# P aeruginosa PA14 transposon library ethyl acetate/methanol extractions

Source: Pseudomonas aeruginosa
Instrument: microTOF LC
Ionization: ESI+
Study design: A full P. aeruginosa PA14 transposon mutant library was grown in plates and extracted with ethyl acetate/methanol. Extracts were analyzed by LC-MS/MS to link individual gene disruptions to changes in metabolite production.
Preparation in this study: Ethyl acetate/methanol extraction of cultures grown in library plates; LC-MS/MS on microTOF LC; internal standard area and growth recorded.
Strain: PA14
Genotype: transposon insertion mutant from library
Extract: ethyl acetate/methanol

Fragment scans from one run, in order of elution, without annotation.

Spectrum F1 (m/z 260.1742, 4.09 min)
258.183 2
189.079 6
188.074 22
176.070 12
175.067 100
147.071 23
146.063 17
133.055 2

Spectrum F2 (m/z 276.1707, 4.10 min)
274.186 100
273.213 21
258.158 3
239.854 5
202.084 19
189.079 4
188.074 23
187.100 4
186.092 5
176.072 7
175.065 64
173.084 4
172.080 11
162.056 4
159.070 17
158.065 5
147.068 14
146.063 13

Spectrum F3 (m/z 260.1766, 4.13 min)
258.184 9
189.078 8
188.073 19
186.060 4
176.070 14
175.066 100
172.077 3
159.068 7
147.070 19
146.063 17

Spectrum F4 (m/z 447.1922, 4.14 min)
398.188 37
375.103 37
341.132 41
335.061 28
324.252 32
298.686 59
281.053 49
272.211 37
168.909 68
139.956 100
125.936 29

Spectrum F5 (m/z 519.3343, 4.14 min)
505.199 2
502.238 2
460.255 2
391.740 2
315.063 2
262.181 2
261.169 11
260.168 100
259.187 5
258.184 23
257.171 2
201.078 2
162.062 2

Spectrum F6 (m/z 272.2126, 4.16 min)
270.189 100
200.109 3
198.093 5
188.074 4
186.093 18
185.085 40
184.079 70
175.066 9
174.088 3
173.083 17
172.079 55
168.084 14
160.076 13
159.071 89
158.063 5
145.055 2
130.070 3

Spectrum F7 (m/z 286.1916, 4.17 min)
284.204 21
212.109 16
201.076 11
199.098 15
198.094 56
188.075 16
186.087 42
185.084 15
184.079 81
183.074 24
176.075 10
175.067 49
172.078 43
162.059 17
160.075 13
159.071 100
158.062 32
146.061 15

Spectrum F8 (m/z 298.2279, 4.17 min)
296.203 24
295.983 6
206.941 4
198.097 5
196.081 5
188.072 5
186.094 7
184.079 6
183.070 6
177.049 4
176.058 5
175.078 4
173.083 11
172.079 100
161.050 4
160.074 11
159.068 64
158.063 10

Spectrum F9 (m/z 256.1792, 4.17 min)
202.090 7
201.084 5
200.077 4
188.074 8
187.055 4
186.058 100
185.089 5
184.955 3
184.080 15
176.062 3
175.069 19
173.083 7
172.077 27
160.078 8
159.070 44
158.065 6
147.065 7
146.062 24

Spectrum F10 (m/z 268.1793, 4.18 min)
198.092 6
186.094 13
185.086 49
184.078 100
173.086 4
172.080 20
168.085 10
160.076 4
159.071 30

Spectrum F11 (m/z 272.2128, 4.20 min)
270.189 100
198.093 8
188.074 5
186.091 15
185.085 47
184.078 75
175.065 8
173.083 11
172.078 47
168.083 7
160.075 12
159.071 90
158.062 3
146.062 3

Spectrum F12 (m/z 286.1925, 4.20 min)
284.201 42
240.145 12
212.109 23
202.090 13
199.098 19
198.095 100
188.074 17
185.083 17
184.077 56
183.071 34
175.065 47
173.085 15
172.080 37
162.057 35
160.074 27
159.070 96
158.061 34
146.063 21

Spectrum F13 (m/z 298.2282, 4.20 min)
296.209 10
256.205 5
228.138 7
225.093 5
224.120 6
210.098 6
186.094 13
184.077 10
183.075 9
173.085 17
172.077 100
160.076 7
159.069 73
158.057 15
146.061 8
145.050 5
130.068 9
72.053 5

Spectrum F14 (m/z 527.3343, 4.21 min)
442.207 4
381.274 10
362.276 4
357.193 9
292.167 5
273.211 5
272.209 56
271.307 5
271.199 8
270.188 100
269.180 4
260.163 5
258.147 6
256.174 8
211.134 24
172.080 6
153.133 4
102.069 7

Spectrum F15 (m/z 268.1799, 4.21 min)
199.103 7
198.091 8
186.093 13
185.086 51
184.079 100
173.084 4
172.078 14
168.084 10
160.076 3
159.070 27
158.063 3

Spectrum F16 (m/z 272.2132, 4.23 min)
270.190 86
199.099 4
198.093 7
186.091 24
185.085 53
184.079 100
175.064 7
173.084 15
172.079 60
170.062 2
168.083 11
162.057 2
160.074 16
159.070 100
158.062 5
130.068 4

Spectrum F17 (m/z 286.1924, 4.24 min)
284.202 56
240.143 17
212.109 21
200.104 13
199.099 20
198.092 81
188.071 22
186.084 46
185.085 15
184.078 52
183.069 15
175.064 76
172.077 60
162.057 38
160.074 26
159.069 100
158.063 33
146.061 14

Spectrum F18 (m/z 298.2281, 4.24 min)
296.203 37
215.126 5
210.091 15
200.106 5
198.095 14
187.102 5
186.126 10
185.086 5
184.071 6
178.027 5
175.065 7
173.085 27
172.078 70
160.076 15
159.069 100
158.067 16
145.047 5
120.043 5

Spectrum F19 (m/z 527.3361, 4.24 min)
381.258 15
358.193 5
357.188 36
286.184 8
284.214 6
273.179 9
272.198 61
271.192 20
270.183 100
270.080 5
260.168 6
259.162 9
258.154 9
257.165 8
211.132 9
172.090 9
171.136 9
169.049 7

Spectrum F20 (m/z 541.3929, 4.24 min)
286.188 2
274.179 2
273.206 10
272.203 73
271.190 12
270.188 100
185.083 6
159.069 2

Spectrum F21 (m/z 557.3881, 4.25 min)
335.387 8
298.223 9
289.200 12
288.199 44
287.185 17
286.180 84
284.205 24
273.205 13
272.204 100
271.188 32
270.187 96
219.174 6
211.152 5
202.103 6
198.896 9
185.090 6
183.104 6
166.095 5

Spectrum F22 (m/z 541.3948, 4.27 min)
273.206 13
272.203 100
271.191 19
270.188 88

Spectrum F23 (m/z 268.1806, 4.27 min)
198.093 7
186.093 14
185.086 45
184.079 100
183.069 3
173.085 3
172.078 16
168.082 12
160.077 2
159.070 26
158.062 2

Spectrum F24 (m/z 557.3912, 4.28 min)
555.341 4
342.169 3
289.202 6
288.198 35
287.187 14
286.184 50
285.207 4
284.206 18
274.202 3
273.204 7
272.203 84
271.190 19
270.189 100
269.180 3
243.829 5
203.098 4
173.085 3
158.062 5

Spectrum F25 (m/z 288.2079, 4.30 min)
286.184 68
270.190 9
199.099 8
198.094 32
188.072 12
186.090 40
185.082 9
184.077 26
183.071 11
176.072 13
175.066 59
172.078 31
162.058 25
160.075 13
159.070 100
158.062 26
147.068 8
146.062 15

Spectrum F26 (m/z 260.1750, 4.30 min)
258.152 35
240.140 3
200.078 3
189.078 21
188.076 23
187.061 8
186.059 42
176.072 25
175.066 100
174.063 6
173.084 4
159.065 5
147.067 30
146.060 18
133.053 5
130.067 6
119.079 3
106.055 3

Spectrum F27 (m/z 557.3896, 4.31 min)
555.656 3
326.182 4
298.217 7
296.199 4
289.207 9
288.199 42
287.180 7
286.184 28
284.209 7
274.213 3
273.204 6
272.203 100
271.187 9
270.190 62
216.915 3
198.088 3
185.085 3
159.070 4

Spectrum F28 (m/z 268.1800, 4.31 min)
198.094 9
186.094 12
185.086 49
184.078 100
173.083 4
172.078 22
170.064 2
168.084 14
160.077 4
159.070 33
158.064 4

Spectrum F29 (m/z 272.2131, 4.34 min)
270.189 81
199.099 3
198.094 8
188.075 4
186.092 14
185.085 31
184.079 66
175.065 8
173.083 11
172.079 54
168.083 9
160.075 14
159.071 100
158.062 4
145.055 2
130.068 3

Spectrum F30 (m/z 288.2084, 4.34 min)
286.185 63
270.187 6
212.107 6
200.103 6
198.092 20
188.072 16
186.089 37
184.077 26
183.069 12
176.071 6
175.064 36
173.082 8
172.078 37
162.056 31
160.074 14
159.070 100
158.062 18
146.061 7

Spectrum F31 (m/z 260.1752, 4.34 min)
258.150 27
230.151 4
189.080 6
188.073 41
187.061 3
186.962 3
186.059 20
176.067 19
175.065 100
162.051 4
158.062 5
148.071 3
147.068 20
146.060 19
144.081 5
133.053 5
106.041 3
104.049 3

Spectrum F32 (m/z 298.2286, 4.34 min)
296.200 31
228.144 5
213.118 5
212.109 7
210.093 8
199.100 10
198.090 4
196.074 5
188.071 5
186.094 23
185.082 8
184.074 8
175.062 6
173.084 16
172.076 100
160.076 10
159.069 96
158.064 7

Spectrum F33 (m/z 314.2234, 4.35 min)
312.194 36
263.117 25
216.099 28
212.107 44
210.088 23
209.082 31
200.099 35
199.102 20
189.077 47
188.070 33
185.076 27
184.076 100
175.069 58
172.082 64
162.062 48
159.076 64
158.065 22
147.065 23

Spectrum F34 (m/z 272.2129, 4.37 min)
270.188 100
199.098 2
198.093 4
188.074 4
187.095 3
186.091 16
185.084 44
184.078 89
175.065 10
173.083 15
172.078 53
168.083 12
160.074 13
159.071 89
158.061 4
147.070 2
130.067 3

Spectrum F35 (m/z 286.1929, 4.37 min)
284.201 20
212.109 13
199.099 17
198.093 61
188.073 20
186.086 35
185.081 22
184.077 63
183.072 19
176.070 10
175.064 38
174.054 10
172.079 55
162.056 32
160.075 17
159.070 100
158.061 23
146.061 15

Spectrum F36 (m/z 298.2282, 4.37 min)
296.203 21
224.114 4
212.108 4
211.098 4
210.094 5
200.109 8
199.101 4
198.095 8
196.078 4
186.092 9
185.081 5
184.078 9
183.075 4
173.083 13
172.077 100
160.074 15
159.069 73
158.064 5

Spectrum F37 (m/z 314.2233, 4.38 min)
312.201 25
296.198 29
216.107 33
212.109 41
210.092 34
199.102 34
189.080 25
188.075 89
186.083 49
184.078 94
183.071 29
176.072 56
175.064 58
172.081 99
159.069 100
158.062 41
146.061 34
116.054 25

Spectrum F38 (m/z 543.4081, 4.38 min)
288.196 3
286.182 4
273.210 13
272.202 100
271.186 14
270.188 50
185.084 2

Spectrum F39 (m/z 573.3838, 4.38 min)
436.261 3
349.160 5
314.217 3
301.136 5
299.212 5
298.212 7
289.200 15
288.197 62
287.188 25
286.181 100
285.192 4
284.299 3
284.203 5
274.191 3
272.199 7
197.989 3
172.071 3
159.071 6

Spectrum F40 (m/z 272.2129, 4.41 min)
270.189 89
199.098 2
198.093 6
186.091 17
185.085 46
184.079 100
175.065 5
173.083 10
172.079 48
168.084 11
160.075 10
159.071 82
158.063 3
145.054 2

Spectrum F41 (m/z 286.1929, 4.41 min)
284.204 77
240.137 10
212.110 12
199.099 17
198.093 61
188.075 15
186.085 30
185.084 18
184.078 50
183.072 14
175.065 42
173.085 12
172.077 48
162.058 19
160.076 13
159.069 100
158.064 19
146.060 17

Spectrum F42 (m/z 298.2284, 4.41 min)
296.205 22
227.125 4
210.093 5
200.109 8
199.100 4
198.092 10
196.079 4
186.090 13
185.084 4
184.078 12
183.069 7
173.085 26
172.078 100
160.074 20
159.069 91
158.066 5
146.058 4
145.056 9

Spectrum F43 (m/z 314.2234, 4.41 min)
312.189 32
238.126 19
221.056 28
216.093 14
209.091 14
200.110 15
199.093 45
198.095 28
188.070 74
184.084 45
183.071 37
176.075 14
175.062 65
172.081 48
162.059 22
160.076 28
159.070 100
158.060 41

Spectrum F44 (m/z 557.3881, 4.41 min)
298.201 2
292.174 2
289.205 7
288.198 33
287.192 4
286.180 37
285.205 19
284.202 32
273.207 13
272.202 67
271.197 15
270.189 100
254.148 2
185.085 2
159.063 4

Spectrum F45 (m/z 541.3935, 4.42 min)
273.207 9
272.204 59
271.190 20
270.190 100
185.083 3

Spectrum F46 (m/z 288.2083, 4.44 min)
286.189 46
198.093 15
188.073 22
187.092 8
186.087 49
185.083 9
184.080 8
176.071 13
175.066 77
173.083 7
172.079 31
162.058 26
160.075 10
159.070 100
158.059 11
147.068 15
146.064 16
144.048 8

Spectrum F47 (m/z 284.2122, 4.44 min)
201.086 7
200.104 9
199.099 8
198.098 54
188.073 16
186.073 13
185.088 9
184.079 29
175.067 31
174.059 13
173.083 9
172.078 35
161.077 9
160.078 17
159.070 100
158.059 11
146.062 20
145.055 7

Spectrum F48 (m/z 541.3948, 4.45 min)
273.208 14
272.205 100
271.191 13
270.189 57

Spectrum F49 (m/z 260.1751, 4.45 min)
258.148 20
190.079 6
189.073 11
188.076 7
187.050 8
186.055 28
184.072 9
176.067 16
175.064 100
171.070 8
159.074 8
147.070 15
146.062 44
142.068 7
130.071 7
129.073 10
118.068 16
105.060 7

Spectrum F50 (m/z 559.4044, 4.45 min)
289.203 3
288.199 28
284.198 2
273.208 5
272.204 100
271.192 8
270.188 21

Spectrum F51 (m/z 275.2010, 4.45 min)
273.208 100
272.205 43
175.064 2
173.082 9
172.078 13
160.074 16
159.070 20

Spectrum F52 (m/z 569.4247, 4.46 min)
524.288 5
301.204 3
300.201 7
299.222 28
298.220 100
297.206 7
296.205 17
295.188 6
288.183 6
284.170 4
274.213 8
273.206 18
272.203 91
271.290 5
271.197 9
270.192 21
208.254 4
180.954 3

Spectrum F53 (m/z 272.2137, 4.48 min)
270.187 38
198.093 3
186.090 10
185.084 16
184.078 33
173.083 10
172.078 56
168.083 5
160.075 15
159.071 100
158.061 3
146.062 2

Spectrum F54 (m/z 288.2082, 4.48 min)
286.186 51
270.190 9
202.090 8
200.102 5
189.078 11
188.073 27
186.088 40
176.071 7
175.065 80
174.055 5
173.082 7
172.078 28
162.056 35
160.076 15
159.070 100
158.062 17
147.070 10
146.061 19

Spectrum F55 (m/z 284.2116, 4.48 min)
226.127 13
216.098 10
212.106 11
202.082 8
198.091 36
188.075 36
186.058 100
185.082 31
184.080 53
176.069 13
175.065 74
174.052 32
172.078 51
160.077 11
159.072 56
158.057 12
147.067 13
146.062 32

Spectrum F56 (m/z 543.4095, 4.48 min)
541.325 5
540.658 6
539.991 6
449.285 3
317.344 6
316.164 5
298.213 5
288.200 9
275.047 5
274.206 7
273.205 27
272.204 100
272.018 4
271.191 13
270.188 63
269.222 4
191.020 5
185.076 4

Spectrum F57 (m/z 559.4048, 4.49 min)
556.359 3
439.383 4
300.186 3
298.216 6
290.199 3
289.200 5
288.198 63
285.208 3
284.193 3
274.206 3
273.203 23
272.203 100
272.065 3
271.199 13
270.185 58
246.084 4
162.054 3
145.047 4

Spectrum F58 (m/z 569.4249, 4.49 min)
314.218 5
301.193 6
299.225 15
298.218 100
296.203 18
289.222 7
288.199 7
284.201 15
274.205 6
272.200 80
272.093 6
271.187 8
270.188 54
186.092 5
185.085 8
172.080 5
162.058 6
120.043 5

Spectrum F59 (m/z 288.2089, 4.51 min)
286.187 19
270.188 6
214.125 4
200.106 4
188.073 14
187.095 5
186.090 32
176.071 9
175.065 43
173.083 8
172.078 31
162.057 28
160.074 14
159.070 100
158.063 17
147.069 6
146.062 5
144.047 4

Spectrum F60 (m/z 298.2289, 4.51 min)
296.203 24
228.137 2
210.095 5
199.098 2
198.092 9
196.077 3
186.091 5
185.085 6
184.078 9
183.071 4
174.086 3
173.083 22
172.078 100
160.074 16
159.070 83
158.062 3
145.055 4
130.069 3

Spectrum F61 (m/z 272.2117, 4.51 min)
270.187 73
202.091 3
198.094 3
188.075 2
186.083 21
185.084 29
184.078 53
175.063 9
173.087 9
172.078 51
168.084 6
160.075 15
159.070 100
158.064 4
147.073 3
146.061 3
145.054 2
130.065 3

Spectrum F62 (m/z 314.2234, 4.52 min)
312.199 23
296.206 28
216.109 22
212.108 23
210.092 28
198.090 33
188.074 27
186.094 21
184.081 53
183.070 33
175.066 56
172.078 87
162.057 29
160.076 33
159.071 100
158.065 36
146.064 14
144.045 19

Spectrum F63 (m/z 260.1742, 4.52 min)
258.154 19
258.075 5
249.878 8
200.075 6
188.076 22
186.053 17
176.066 20
175.064 100
162.057 10
158.062 6
154.065 5
148.079 12
147.068 27
146.058 13
138.085 6
129.055 5
128.064 6
118.068 5

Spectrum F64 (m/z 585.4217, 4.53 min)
465.658 2
439.502 2
314.216 4
300.209 3
299.221 24
298.219 100
297.211 4
296.205 16
290.206 3
289.198 13
288.196 54
272.195 2
231.119 2
199.985 3
172.083 2
162.054 2
160.080 3
159.066 8

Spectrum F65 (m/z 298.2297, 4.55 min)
296.204 18
210.093 4
200.107 3
199.099 3
198.094 8
186.094 9
185.086 4
184.077 9
183.071 3
173.084 19
172.079 100
160.075 12
159.071 80
158.067 3
145.054 4
130.068 3

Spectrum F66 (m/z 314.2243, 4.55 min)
312.223 12
297.200 13
296.203 11
216.101 12
202.090 14
200.107 10
198.094 14
196.078 13
188.073 25
184.079 62
183.070 18
175.066 17
173.082 18
172.078 54
162.061 29
160.078 24
159.070 100
158.063 36

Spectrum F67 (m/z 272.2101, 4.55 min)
270.186 100
214.127 5
200.105 4
199.085 4
188.074 18
187.062 13
186.059 54
185.085 53
184.079 75
175.065 16
173.082 6
172.079 67
168.084 13
162.062 6
160.076 18
159.069 94
158.065 7
146.062 4

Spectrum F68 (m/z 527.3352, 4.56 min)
525.262 10
478.232 11
448.435 10
383.266 20
382.259 38
381.266 100
371.175 8
365.182 13
357.193 73
351.033 10
288.200 11
259.090 9
244.158 11
242.170 10
211.132 42
193.131 8
169.049 14
85.064 15

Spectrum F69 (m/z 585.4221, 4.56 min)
583.359 2
379.182 2
315.213 5
314.200 3
302.200 2
301.208 2
300.204 4
299.227 27
298.218 100
297.207 9
296.202 23
289.203 7
288.199 32
286.206 3
284.214 3
251.999 2
228.096 2
154.057 3

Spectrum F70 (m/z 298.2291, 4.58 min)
296.203 25
212.108 4
211.096 4
210.093 5
200.111 3
199.098 3
198.093 11
197.083 4
196.078 3
186.092 10
185.084 3
184.078 15
183.070 6
173.084 20
172.078 100
160.075 16
159.070 84
158.060 7

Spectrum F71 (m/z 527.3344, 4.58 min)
524.317 11
381.261 62
358.197 29
357.189 74
332.161 10
329.159 12
317.219 12
317.128 11
298.224 15
297.069 15
288.216 10
287.101 16
284.160 12
242.160 10
211.132 100
169.049 17
146.070 11
89.060 11

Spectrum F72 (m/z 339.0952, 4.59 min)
322.349 5
298.219 7
235.110 8
198.097 8
190.033 57
186.061 34
180.072 9
175.069 7
161.049 6
160.047 100
158.061 8

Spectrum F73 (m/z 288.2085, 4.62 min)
286.190 51
202.090 7
201.080 2
189.079 12
188.073 25
187.062 6
186.057 43
177.075 2
176.071 13
175.066 100
174.059 4
172.076 5
162.058 3
160.077 3
159.069 14
147.071 9
146.063 13
130.070 3

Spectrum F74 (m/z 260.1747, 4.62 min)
258.152 24
212.117 5
202.091 7
200.102 6
199.094 4
192.105 7
189.083 8
188.074 26
186.056 23
184.075 8
177.074 5
176.066 16
175.066 100
174.050 6
147.066 25
146.064 7
